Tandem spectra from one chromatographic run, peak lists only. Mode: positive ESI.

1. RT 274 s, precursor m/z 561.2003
strong (>30%): 215.0234 295.0866 313.0963 323.0810 341.0913
medium (5-30%): 197.0135 261.1096 321.1673 323.1828 324.0847

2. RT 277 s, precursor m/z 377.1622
strong (>30%): 197.0130 215.0229 258.1022 295.0860
medium (5-30%): 105.0339 179.0022 191.0600 197.0842 206.0881 313.0966

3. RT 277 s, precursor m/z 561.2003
strong (>30%): 215.0230 295.0860 313.0967 323.0809 341.0911
medium (5-30%): 179.0011 197.0123 261.1109 324.0837 342.0938

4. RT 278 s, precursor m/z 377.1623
strong (>30%): 197.0127 215.0234 258.1026 295.0859 313.0967
medium (5-30%): 105.0337 179.0023 197.0831 206.0885 209.0686

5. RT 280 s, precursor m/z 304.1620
strong (>30%): 105.0327 197.0135 215.0230 269.1068 287.1163
medium (5-30%): 179.0028 191.0603 216.0278 231.0906 247.0862

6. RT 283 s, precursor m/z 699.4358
strong (>30%): 369.1957 387.2061
medium (5-30%): 247.0853 351.1860 353.2312 367.2119 370.1983 388.2110 699.4320
weak (<5%): 389.2035

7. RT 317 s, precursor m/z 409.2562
strong (>30%): 409.2568
medium (5-30%): 111.0822 149.0626 155.1060 263.0826 407.2352
weak (<5%): 97.1029 171.1037 245.0710 351.1805

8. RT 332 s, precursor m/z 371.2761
strong (>30%): 371.2763
medium (5-30%): 81.0700 95.0853 105.0335 105.0696 109.0996 149.0597 163.1126 353.2001 369.2655

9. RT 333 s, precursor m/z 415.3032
strong (>30%): 415.3033
medium (5-30%): 413.2861
weak (<5%): 105.0331 107.0857 125.0977 149.0578 217.0810 353.1975 413.2031 413.2460

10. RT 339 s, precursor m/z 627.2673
strong (>30%): 624.0319 627.2683
medium (5-30%): 213.1106 227.1295 439.1649 453.1829 457.1722 624.3111 625.0367 625.3482

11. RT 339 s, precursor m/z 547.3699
strong (>30%): 337.1049 545.3513
medium (5-30%): 125.0947 189.1094 217.1449 233.0793 335.2152 337.2336 338.1089 431.2778

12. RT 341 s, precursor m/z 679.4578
strong (>30%): 337.1045 365.1021 365.1362 679.4591
medium (5-30%): 335.2167 338.1102 351.2155 366.1413 385.1864 677.3952

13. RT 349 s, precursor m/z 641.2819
strong (>30%): 227.1280 453.1808 471.1904 641.2838
medium (5-30%): 245.0699 263.0811 337.1019 415.1639 454.1834 472.1942

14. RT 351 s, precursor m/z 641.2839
strong (>30%): 227.1287 295.2270 335.2203 453.1789 641.2836
medium (5-30%): 263.0810 277.2147 331.1884 471.1883 472.1930

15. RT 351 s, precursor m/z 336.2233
strong (>30%): 107.0861 294.2422 336.2232
medium (5-30%): 105.0335 119.0837 149.0586 231.0872 247.0857 259.1678 277.2360

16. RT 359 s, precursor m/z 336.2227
strong (>30%): 105.0335 149.0600 197.0123 215.0229
medium (5-30%): 106.0372 150.0636 160.9917 179.0020 267.0535 285.0648

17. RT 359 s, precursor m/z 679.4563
strong (>30%): 337.1048 365.1361 679.4577
medium (5-30%): 149.0609 338.1081 365.1926 365.2307 366.1401 367.2118 677.4442

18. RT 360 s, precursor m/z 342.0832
strong (>30%): 105.0338 149.0600
medium (5-30%): 106.0361 150.9839 163.0754 168.9948 195.0101 212.9848 239.0005 283.0260

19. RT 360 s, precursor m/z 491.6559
strong (>30%): 105.0336 149.0599 334.0970
medium (5-30%): 215.0228 285.0645 335.0999 371.0805 389.0909 475.1064 476.1093

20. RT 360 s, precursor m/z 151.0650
strong (>30%): 95.0491 105.0349
medium (5-30%): 77.0390 106.0384 149.0600
weak (<5%): 96.0525

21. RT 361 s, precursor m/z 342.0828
strong (>30%): 105.0336 149.0601
medium (5-30%): 95.0500 106.0377 150.9848 168.9945 195.0106 212.9848 239.0005 283.0270

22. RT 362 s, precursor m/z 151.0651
strong (>30%): 95.0492 105.0353
medium (5-30%): 77.0390 106.0383 149.0602
weak (<5%): 78.0424 96.0528

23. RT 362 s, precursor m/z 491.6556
strong (>30%): 105.0337 149.0600 334.0971
medium (5-30%): 215.0231 285.0645 335.0998 371.0807 389.0914 475.1069 476.1102

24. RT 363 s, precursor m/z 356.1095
strong (>30%): 105.0338 149.0599
medium (5-30%): 119.0490 197.0124 215.0235 285.0652 311.0820
weak (<5%): 150.0639 179.0025

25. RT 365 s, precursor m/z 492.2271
strong (>30%): 105.0334 149.0598 334.0964 355.2156 373.2274
medium (5-30%): 285.0641 326.1629 335.1704 391.2329 475.1046

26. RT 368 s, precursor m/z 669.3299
strong (>30%): 371.2098 373.2264
medium (5-30%): 337.1047 353.1969 372.2131 374.2286 389.2232 391.2389 667.3165 669.3326

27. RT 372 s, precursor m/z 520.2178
strong (>30%): 149.0601 184.0738
medium (5-30%): 105.0341 150.0639 193.0863
weak (<5%): 185.0768 275.1235 337.1282 373.2269

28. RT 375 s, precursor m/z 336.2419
strong (>30%): 105.0339 149.0598 179.0001 197.0125 215.0235
medium (5-30%): 151.0658 160.9921 247.0838 267.0552 285.0666

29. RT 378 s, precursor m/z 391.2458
strong (>30%): 391.2464
medium (5-30%): 105.0328 149.0631 233.0726 247.0849 353.1963 367.1818
weak (<5%): 193.1215 261.1004

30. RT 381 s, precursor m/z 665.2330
strong (>30%): 337.1051 351.1200
medium (5-30%): 338.1085 352.1231
weak (<5%): 335.2172 353.1262

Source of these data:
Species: Homo sapiens
Instrument: maXis
Preparation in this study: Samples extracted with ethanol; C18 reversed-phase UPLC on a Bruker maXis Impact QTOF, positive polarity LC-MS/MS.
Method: C18 RP-UPLC maXis Impact positive mode
Clinical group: healthy late preterm infant
Material: oral cavity swab
